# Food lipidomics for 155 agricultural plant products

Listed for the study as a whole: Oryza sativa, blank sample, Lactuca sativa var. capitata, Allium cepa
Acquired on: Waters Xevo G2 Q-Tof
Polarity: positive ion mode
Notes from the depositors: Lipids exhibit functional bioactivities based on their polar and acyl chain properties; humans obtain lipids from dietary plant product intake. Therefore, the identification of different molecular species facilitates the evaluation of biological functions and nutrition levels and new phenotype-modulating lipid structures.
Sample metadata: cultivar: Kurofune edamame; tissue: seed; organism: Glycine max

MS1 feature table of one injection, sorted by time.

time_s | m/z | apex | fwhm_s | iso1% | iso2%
770 | 197.1164 | 7.4e2 | 4 | - | -
770 | 171.1013 | 6.9e2 | 3 | - | -
770 | 144.9799 | 5.8e2 | 3 | - | -
770 | 179.1020 | 5.5e2 | 2 | - | -
771 | 876.7900 | 2.2e3 | 3 | - | -
771 | 129.1012 | 1.2e3 | 16 | - | -
771 | 904.8133 | 1.1e3 | 2 | 51 | -
771 | 895.7455 | 1.1e3 | 2 | - | -
771 | 907.7801 | 8.2e2 | 1 | - | -
771 | 269.2433 | 7.1e2 | 3 | - | -
771 | 182.1887 | 5.6e2 | 2 | - | -
771 | 874.7815 | 1.9e3 | 3 | - | -
771 | 279.1557 | 1.1e3 | 3 | - | -
771 | 875.7725 | 8.9e2 | 2 | - | -
771 | 139.0715 | 5.9e2 | 1 | - | -
771 | 274.1673 | 5.8e2 | 2 | - | -
771 | 873.7618 | 1.7e3 | 1 | - | -
771 | 877.7988 | 1.0e3 | 2 | - | -
771 | 914.7702 | 8.1e2 | 1 | - | -
771 | 109.0643 | 6.2e2 | 2 | - | -
772 | 690.4962 | 1.1e3 | 3 | - | -
772 | 255.1519 | 6.3e2 | 3 | - | -
772 | 141.0894 | 5.7e2 | 3 | - | -
772 | 870.7452 | 7.2e2 | 2 | - | -
772 | 190.9559 | 9.5e2 | 1 | - | -
772 | 288.1795 | 8.1e2 | 6 | - | -
772 | 225.1105 | 7.0e2 | 3 | - | -
772 | 272.1447 | 5.7e2 | 3 | - | -
772 | 195.1277 | 6.0e2 | 2 | - | -
772 | 848.7661 | 5.5e2 | 3 | - | -
773 | 171.1490 | 1.0e3 | 4 | - | -
773 | 902.7907 | 9.2e2 | 4 | - | -
773 | 185.1174 | 9.1e2 | 2 | - | -
773 | 123.0824 | 7.9e2 | 2 | - | -
773 | 246.1667 | 6.4e2 | 2 | - | -
773 | 207.1589 | 5.9e2 | 2 | - | -
773 | 255.1582 | 9.9e2 | 4 | - | -
773 | 872.7576 | 8.6e2 | 2 | - | -
773 | 253.1479 | 5.7e2 | 3 | - | -
773 | 181.0842 | 8.0e2 | 1 | - | -
773 | 167.1069 | 6.6e2 | 7 | - | -
773 | 279.1596 | 1.1e3 | 3 | - | -
774 | 211.1315 | 1.4e3 | 7 | - | -
774 | 149.0218 | 6.8e2 | 3 | - | -
774 | 188.9566 | 1.5e3 | 10 | - | -
774 | 213.1111 | 7.4e2 | 4 | - | -
775 | 151.0993 | 8.3e2 | 2 | - | -
775 | 139.0403 | 7.2e2 | 2 | - | -
775 | 715.5027 | 5.4e2 | 9 | - | -
775 | 193.1400 | 8.3e2 | 3 | - | -
775 | 267.1194 | 6.4e2 | 1 | - | -
775 | 318.1901 | 5.9e2 | 5 | - | -
776 | 169.0861 | 1.7e3 | 8 | - | -
776 | 149.0180 | 9.0e2 | 1 | - | -
776 | 119.0890 | 7.3e2 | 11 | - | -
776 | 139.0770 | 6.8e2 | 4 | - | -
776 | 283.1463 | 6.0e2 | 4 | - | -
776 | 197.1153 | 5.4e2 | 2 | - | -
776 | 183.1019 | 1.4e3 | 9 | - | -
776 | 241.1430 | 8.6e2 | 2 | - | -
776 | 201.1135 | 7.6e2 | 8 | - | -
776 | 234.1320 | 5.4e2 | 2 | - | -
776 | 217.1111 | 6.6e2 | 2 | - | -
776 | 167.1041 | 6.6e2 | 2 | - | -
776 | 182.1853 | 1.0e3 | 1 | - | -
776 | 714.5048 | 8.9e2 | 5 | 38 | -
776 | 115.0752 | 6.6e2 | 5 | - | -
777 | 227.1253 | 1.9e3 | 9 | - | -
777 | 251.1819 | 1.0e3 | 2 | - | -
777 | 279.1633 | 7.1e2 | 2 | - | -
777 | 129.1042 | 6.6e2 | 2 | - | -
777 | 195.1344 | 6.2e2 | 1 | - | -
777 | 260.1457 | 6.3e2 | 2 | - | -
777 | 199.0978 | 5.9e2 | 3 | - | -
777 | 195.1201 | 5.7e2 | 4 | - | -
777 | 211.0967 | 8.1e2 | 9 | - | -
778 | 244.1547 | 1.2e3 | 2 | - | -
778 | 213.1447 | 7.6e2 | 7 | - | -
778 | 169.1218 | 7.1e2 | 1 | - | -
778 | 130.1581 | 6.1e2 | 2 | - | -
778 | 269.1369 | 6.1e2 | 4 | - | -
778 | 215.1294 | 6.6e2 | 2 | - | -
778 | 269.1427 | 5.5e2 | 4 | - | -
778 | 185.1219 | 8.0e2 | 2 | - | -
778 | 186.0430 | 7.7e2 | 3 | - | -
779 | 141.0906 | 7.3e2 | 8 | - | -
779 | 239.1261 | 6.2e2 | 2 | - | -
779 | 211.1340 | 1.5e3 | 3 | - | -
779 | 269.1278 | 9.7e2 | 4 | - | -
779 | 225.1103 | 9.2e2 | 7 | - | -
779 | 261.1436 | 6.2e2 | 1 | - | -
779 | 223.1326 | 6.0e2 | 5 | - | -
779 | 288.1776 | 5.8e2 | 2 | - | -
779 | 105.9548 | 6.3e2 | 1 | - | -
779 | 193.1215 | 5.7e2 | 4 | - | -
779 | 260.1485 | 1.2e3 | 2 | - | -
779 | 279.1599 | 7.1e2 | 3 | - | -
779 | 267.1508 | 7.0e2 | 4 | - | -
779 | 149.0225 | 6.3e2 | 3 | - | -
780 | 690.5141 | 5.7e2 | 2 | - | -
780 | 156.0769 | 9.6e2 | 11 | - | -
780 | 304.1741 | 6.2e2 | 2 | - | -
780 | 139.0437 | 5.4e2 | 2 | - | -
780 | 155.1048 | 1.1e3 | 9 | - | -
780 | 139.0772 | 6.2e2 | 1 | - | -
780 | 271.1563 | 5.5e2 | 2 | - | -
781 | 213.1087 | 8.5e2 | 3 | - | -
781 | 195.1155 | 6.9e2 | 2 | - | -
781 | 169.0864 | 2.0e3 | 3 | 13 | -
781 | 167.1053 | 8.6e2 | 6 | - | -
781 | 197.1147 | 7.8e2 | 2 | - | -
781 | 209.1544 | 6.2e2 | 2 | - | -
781 | 153.0913 | 5.5e2 | 11 | - | -
781 | 170.1268 | 2.2e3 | 7 | - | -
781 | 157.0855 | 9.7e2 | 4 | - | -
781 | 211.0945 | 7.0e2 | 2 | - | -
781 | 229.1423 | 1.3e3 | 3 | - | -
781 | 209.1159 | 1.0e3 | 5 | - | -
781 | 167.1103 | 6.7e2 | 3 | - | -
781 | 139.0736 | 5.4e2 | 5 | - | -
782 | 276.1736 | 6.3e2 | 2 | - | -
782 | 246.1681 | 7.0e2 | 3 | - | -
782 | 187.0986 | 5.5e2 | 3 | - | -
782 | 244.1574 | 6.9e2 | 2 | - | -
782 | 243.1173 | 6.8e2 | 2 | - | -
783 | 227.1250 | 2.2e3 | 3 | - | -
783 | 213.1494 | 8.0e2 | 2 | - | -
783 | 288.1823 | 8.2e2 | 5 | - | -
783 | 269.1340 | 8.0e2 | 7 | - | -
783 | 105.9527 | 6.9e2 | 4 | - | -
783 | 185.0778 | 5.7e2 | 3 | - | -
783 | 318.1328 | 5.4e2 | 2 | - | -
783 | 228.1912 | 1.1e3 | 3 | - | -
783 | 260.1505 | 8.2e2 | 4 | - | -
783 | 195.1228 | 6.1e2 | 1 | - | -
783 | 190.9569 | 1.3e3 | 5 | - | -
783 | 129.0991 | 8.1e2 | 2 | - | -
784 | 227.1273 | 2.1e3 | 12 | - | -
784 | 171.1512 | 9.5e2 | 2 | - | -
784 | 139.0495 | 1.0e3 | 5 | - | -
784 | 239.1258 | 1.0e3 | 2 | - | -
784 | 255.1588 | 9.2e2 | 6 | - | -
784 | 253.1426 | 1.0e3 | 7 | - | -
784 | 251.1879 | 8.9e2 | 2 | - | -
784 | 197.1199 | 7.3e2 | 4 | - | -
784 | 251.1247 | 5.8e2 | 7 | - | -
785 | 246.1698 | 7.5e2 | 3 | - | -
785 | 304.1692 | 7.4e2 | 3 | - | -
785 | 139.9971 | 6.5e2 | 2 | - | -
785 | 267.1115 | 6.1e2 | 3 | - | -
785 | 229.1441 | 1.1e3 | 3 | - | -
785 | 243.1157 | 8.8e2 | 1 | - | -
785 | 157.0856 | 1.0e3 | 5 | - | -
785 | 239.1309 | 8.4e2 | 2 | - | -
785 | 213.1461 | 8.5e2 | 2 | - | -
785 | 267.1580 | 6.1e2 | 2 | - | -
786 | 251.1837 | 7.8e2 | 2 | - | -
786 | 179.1056 | 5.7e2 | 3 | - | -
786 | 171.1477 | 1.1e3 | 11 | - | -
786 | 288.1809 | 8.1e2 | 3 | - | -
786 | 185.0816 | 7.9e2 | 2 | - | -
787 | 190.9555 | 1.1e3 | 4 | - | -
787 | 271.1527 | 9.4e2 | 4 | - | -
787 | 255.1247 | 7.4e2 | 2 | - | -
787 | 186.0414 | 6.7e2 | 4 | - | -
787 | 267.1531 | 6.3e2 | 4 | - | -
787 | 213.1115 | 1.1e3 | 7 | - | -
787 | 209.1189 | 9.4e2 | 4 | - | -
787 | 229.1373 | 7.3e2 | 3 | - | -
787 | 246.1662 | 7.3e2 | 3 | - | -
787 | 101.0591 | 6.6e2 | 3 | - | -
787 | 183.1009 | 1.7e3 | 12 | - | -
787 | 167.1033 | 7.7e2 | 3 | - | -
787 | 274.1621 | 5.9e2 | 4 | - | -
787 | 253.1476 | 6.8e2 | 3 | - | -
788 | 255.1567 | 7.3e2 | 2 | - | -
788 | 130.1628 | 6.1e2 | 2 | - | -
788 | 220.1181 | 5.7e2 | 2 | - | -
788 | 239.1266 | 7.8e2 | 1 | - | -
788 | 119.0889 | 6.8e2 | 11 | - | -
788 | 183.0976 | 1.2e3 | 3 | - | -
788 | 227.0894 | 5.8e2 | 4 | - | -
788 | 243.1211 | 5.7e2 | 2 | - | -
789 | 260.1481 | 9.5e2 | 2 | - | -
789 | 213.1511 | 7.0e2 | 4 | - | -
789 | 229.1057 | 6.7e2 | 5 | - | -
789 | 223.0956 | 5.7e2 | 6 | - | -
789 | 215.1265 | 6.6e2 | 3 | - | -
789 | 137.0966 | 6.2e2 | 14 | - | -
790 | 239.1233 | 9.6e2 | 2 | - | -
790 | 195.1266 | 6.9e2 | 3 | - | -
790 | 241.1096 | 6.4e2 | 2 | - | -
790 | 109.0653 | 5.9e2 | 2 | - | -
790 | 171.1002 | 1.1e3 | 5 | - | -
790 | 121.0997 | 5.4e2 | 2 | - | -
790 | 170.1283 | 1.5e3 | 3 | - | -
790 | 209.1155 | 1.1e3 | 3 | - | -
790 | 167.1015 | 8.9e2 | 1 | - | -
791 | 157.0835 | 7.9e2 | 4 | - | -
791 | 271.1548 | 8.2e2 | 4 | - | -
791 | 211.0946 | 7.2e2 | 14 | - | -
791 | 195.0990 | 6.7e2 | 6 | - | -
791 | 283.1551 | 6.6e2 | 3 | - | -
792 | 185.1185 | 9.0e2 | 6 | - | -
792 | 155.0644 | 5.8e2 | 3 | - | -
793 | 318.1478 | 1.0e3 | 3 | - | -
793 | 201.1143 | 9.1e2 | 6 | - | -
793 | 253.1443 | 1.4e3 | 2 | - | -
794 | 167.1064 | 1.1e3 | 25 | - | -
794 | 318.1902 | 8.3e2 | 5 | - | -
794 | 297.1615 | 5.7e2 | 2 | - | -
795 | 130.1560 | 6.2e2 | 2 | - | -
795 | 170.1287 | 1.5e3 | 14 | - | -
795 | 197.1155 | 7.6e2 | 4 | - | -
795 | 244.1525 | 7.0e2 | 3 | - | -
795 | 164.9584 | 7.0e2 | 2 | - | -
795 | 274.1675 | 6.6e2 | 8 | - | -
795 | 251.1240 | 5.8e2 | 6 | - | -
796 | 147.9316 | 1.7e3 | 27 | - | -
796 | 228.1934 | 9.3e2 | 6 | - | -
796 | 187.0964 | 7.5e2 | 8 | - | -
796 | 213.1085 | 1.6e3 | 2 | - | -
796 | 228.1965 | 9.7e2 | 7 | - | -
796 | 129.0994 | 6.5e2 | 3 | - | -
796 | 281.0912 | 5.5e2 | 2 | - | -
796 | 251.1901 | 6.7e2 | 6 | - | -
796 | 181.1214 | 5.8e2 | 2 | - | -
797 | 223.0943 | 6.4e2 | 2 | - | -
797 | 262.1636 | 6.9e2 | 13 | - | -
797 | 283.1556 | 6.7e2 | 3 | - | -
797 | 318.1859 | 5.9e2 | 1 | - | -
797 | 111.0804 | 5.6e2 | 3 | - | -
797 | 171.1010 | 1.1e3 | 2 | - | -
797 | 209.1164 | 1.0e3 | 8 | - | -
797 | 185.0792 | 7.1e2 | 6 | - | -
797 | 228.1280 | 6.8e2 | 3 | - | -
798 | 241.1041 | 1.1e3 | 1 | - | -
798 | 130.1589 | 7.0e2 | 4 | - | -
798 | 285.1612 | 5.8e2 | 2 | - | -
798 | 260.1468 | 1.1e3 | 2 | - | -
798 | 145.9871 | 9.8e2 | 4 | - | -
798 | 193.1214 | 6.5e2 | 2 | - | -
798 | 195.1346 | 5.8e2 | 6 | - | -
798 | 156.0733 | 5.7e2 | 5 | - | -
798 | 139.0406 | 5.5e2 | 2 | - | -
799 | 155.1041 | 1.2e3 | 2 | - | -
799 | 227.1608 | 6.3e2 | 2 | - | -
799 | 255.1238 | 6.7e2 | 2 | - | -
799 | 251.1866 | 6.0e2 | 3 | - | -
799 | 225.1448 | 5.6e2 | 4 | - | -
799 | 190.9582 | 1.5e3 | 11 | - | -
799 | 225.1128 | 1.0e3 | 5 | - | -
799 | 195.1012 | 7.2e2 | 3 | - | -
799 | 141.0904 | 1.1e3 | 21 | - | -
799 | 171.1030 | 8.3e2 | 3 | - | -
799 | 239.1280 | 8.2e2 | 9 | - | -
799 | 251.1280 | 7.9e2 | 1 | - | -
799 | 199.1761 | 7.5e2 | 2 | - | -
799 | 187.0949 | 7.3e2 | 1 | - | -
800 | 244.1516 | 7.4e2 | 2 | - | -
800 | 171.1418 | 1.0e3 | 1 | - | -
800 | 246.1761 | 6.7e2 | 3 | - | -
800 | 181.1216 | 5.6e2 | 5 | - | -
800 | 227.1297 | 2.1e3 | 3 | - | -
800 | 255.1617 | 8.3e2 | 3 | - | -
800 | 225.1179 | 7.1e2 | 3 | - | -
801 | 171.1522 | 1.0e3 | 1 | - | -
801 | 318.1934 | 8.7e2 | 4 | - | -
801 | 181.0851 | 7.8e2 | 4 | - | -
801 | 251.1837 | 7.4e2 | 3 | - | -
801 | 253.1407 | 7.1e2 | 5 | - | -
801 | 179.1085 | 5.9e2 | 6 | - | -
801 | 139.0515 | 5.7e2 | 2 | - | -
801 | 239.1321 | 7.7e2 | 3 | - | -
801 | 165.0924 | 7.2e2 | 5 | - | -
801 | 258.1633 | 5.9e2 | 2 | - | -
801 | 245.1381 | 1.3e3 | 2 | 27 | -
801 | 105.9540 | 9.3e2 | 16 | - | -
802 | 257.1398 | 9.3e2 | 2 | - | -
802 | 217.1043 | 8.0e2 | 3 | - | -
802 | 243.1620 | 6.5e2 | 2 | - | -
802 | 193.1484 | 6.2e2 | 4 | - | -
802 | 248.1431 | 5.6e2 | 3 | - | -
802 | 139.0479 | 9.3e2 | 8 | - | -
802 | 391.2807 | 7.6e2 | 11 | - | -
802 | 269.1755 | 5.5e2 | 5 | - | -
802 | 211.1327 | 2.0e3 | 9 | - | -
802 | 197.1160 | 9.2e2 | 2 | - | -
802 | 111.0824 | 6.4e2 | 1 | - | -
802 | 173.0801 | 5.5e2 | 1 | - | -
802 | 155.1045 | 1.4e3 | 3 | - | -
802 | 246.1699 | 9.9e2 | 3 | - | -
802 | 195.1355 | 5.6e2 | 3 | - | -
803 | 171.1022 | 1.2e3 | 8 | - | -
803 | 139.0757 | 8.8e2 | 6 | - | -
803 | 244.1535 | 8.1e2 | 2 | - | -
803 | 255.1574 | 1.2e3 | 8 | - | -
803 | 228.1954 | 9.2e2 | 5 | - | -
803 | 127.0761 | 5.7e2 | 2 | - | -
803 | 309.1388 | 5.4e2 | 1 | - | -
803 | 188.9580 | 1.5e3 | 17 | - | -
803 | 145.9826 | 9.2e2 | 3 | - | -
803 | 243.1204 | 8.7e2 | 5 | - | -
803 | 267.1215 | 5.9e2 | 4 | - | -
804 | 197.1549 | 1.0e3 | 1 | 22 | -
804 | 213.1139 | 9.9e2 | 4 | - | -
804 | 213.1474 | 6.6e2 | 3 | - | -
804 | 269.1696 | 5.9e2 | 8 | - | -
804 | 309.2177 | 5.9e2 | 2 | - | -
804 | 304.1739 | 6.8e2 | 3 | - | -
804 | 271.1549 | 6.7e2 | 2 | - | -
804 | 260.1491 | 1.1e3 | 5 | - | -
804 | 225.1148 | 9.6e2 | 2 | - | -
805 | 109.1003 | 5.8e2 | 2 | - | -
805 | 245.1396 | 5.7e2 | 4 | - | -
805 | 149.0253 | 5.6e2 | 2 | - | -
805 | 288.1782 | 1.1e3 | 8 | - | -
805 | 213.1498 | 7.8e2 | 7 | - | -
805 | 187.0966 | 7.4e2 | 5 | - | -
806 | 119.0891 | 1.2e3 | 5 | - | -
806 | 188.9597 | 8.9e2 | 4 | - | -
806 | 193.1196 | 5.9e2 | 6 | - | -
806 | 269.1368 | 8.0e2 | 8 | - | -
806 | 237.1485 | 5.7e2 | 3 | - | -
806 | 169.0861 | 2.2e3 | 32 | - | -
806 | 274.1657 | 9.1e2 | 7 | - | -
806 | 228.1328 | 6.6e2 | 2 | - | -
807 | 253.1439 | 1.1e3 | 7 | - | -
807 | 257.1385 | 5.6e2 | 6 | - | -
807 | 197.1161 | 9.1e2 | 5 | - | -
807 | 246.1404 | 7.2e2 | 2 | - | -
807 | 121.1232 | 6.9e2 | 2 | - | -
807 | 223.1362 | 6.5e2 | 1 | - | -
807 | 103.9555 | 1.8e3 | 19 | - | -
807 | 293.1385 | 7.0e2 | 2 | - | -
807 | 125.1045 | 6.6e2 | 2 | - | -
807 | 271.1840 | 6.0e2 | 2 | - | -
807 | 225.1512 | 5.6e2 | 5 | - | -
808 | 316.1778 | 7.4e2 | 1 | - | -
808 | 211.0968 | 7.8e2 | 13 | - | -
808 | 267.1597 | 6.2e2 | 3 | - | -
808 | 213.1447 | 5.8e2 | 2 | - | -
808 | 171.1479 | 9.5e2 | 3 | - | -
809 | 155.1067 | 1.1e3 | 26 | - | -
809 | 229.1397 | 8.1e2 | 2 | - | -
809 | 185.1142 | 7.8e2 | 2 | - | -
809 | 115.0734 | 9.3e2 | 2 | - | -
809 | 255.1576 | 9.3e2 | 5 | - | -
809 | 304.1740 | 6.1e2 | 3 | - | -
809 | 243.1291 | 6.1e2 | 3 | - | -
809 | 232.1490 | 9.2e2 | 2 | - | -
809 | 145.9853 | 8.6e2 | 3 | - | -
809 | 195.0971 | 8.1e2 | 2 | - | -
809 | 391.2859 | 7.3e2 | 3 | - | -
809 | 272.1491 | 6.0e2 | 2 | - | -
810 | 225.1123 | 1.2e3 | 2 | - | -
810 | 304.1815 | 6.1e2 | 2 | - | -
810 | 251.1890 | 5.9e2 | 4 | - | -
810 | 139.0731 | 5.8e2 | 3 | - | -
810 | 199.0991 | 6.5e2 | 4 | - | -
810 | 151.0946 | 6.2e2 | 3 | - | -
810 | 251.1251 | 6.0e2 | 7 | - | -
810 | 239.1268 | 8.1e2 | 8 | - | -
811 | 213.1109 | 1.2e3 | 9 | - | -
811 | 139.0512 | 1.0e3 | 11 | - | -
811 | 153.0928 | 1.0e3 | 3 | - | -
811 | 241.1432 | 7.8e2 | 7 | - | -
811 | 267.1207 | 6.4e2 | 4 | - | -
811 | 139.1114 | 5.6e2 | 8 | - | -
811 | 111.0831 | 5.5e2 | 3 | - | -
811 | 115.0766 | 9.9e2 | 4 | - | -
811 | 137.0958 | 8.2e2 | 3 | - | -
811 | 193.1217 | 6.7e2 | 1 | - | -
811 | 245.1418 | 6.3e2 | 3 | - | -
811 | 229.1465 | 1.4e3 | 2 | - | -
811 | 251.1850 | 7.2e2 | 2 | - | -
812 | 223.1334 | 6.9e2 | 4 | - | -
812 | 179.1067 | 6.7e2 | 5 | - | -
812 | 318.1950 | 5.6e2 | 4 | - | -
812 | 139.0480 | 1.1e3 | 2 | - | -
812 | 271.1536 | 7.6e2 | 7 | - | -
812 | 256.1528 | 6.7e2 | 2 | - | -
812 | 197.1191 | 7.0e2 | 4 | - | -
812 | 262.1658 | 1.1e3 | 4 | - | -
812 | 239.1338 | 6.3e2 | 2 | - | -
813 | 288.1739 | 1.1e3 | 2 | - | -
813 | 302.2004 | 6.8e2 | 2 | - | -
813 | 105.9538 | 6.5e2 | 3 | - | -
813 | 151.1077 | 5.6e2 | 2 | - | -
813 | 157.0863 | 1.3e3 | 8 | - | -
813 | 139.0737 | 1.0e3 | 2 | - | -
813 | 253.1402 | 9.6e2 | 4 | - | -
813 | 245.1369 | 9.0e2 | 3 | - | -
813 | 195.1384 | 7.7e2 | 2 | - | -
813 | 193.1509 | 5.8e2 | 2 | - | -
813 | 229.1434 | 1.3e3 | 5 | - | -
813 | 215.1289 | 5.7e2 | 4 | - | -
814 | 181.0867 | 1.0e3 | 2 | - | -
814 | 255.1602 | 1.0e3 | 3 | - | -
814 | 197.1154 | 1.5e3 | 3 | - | -
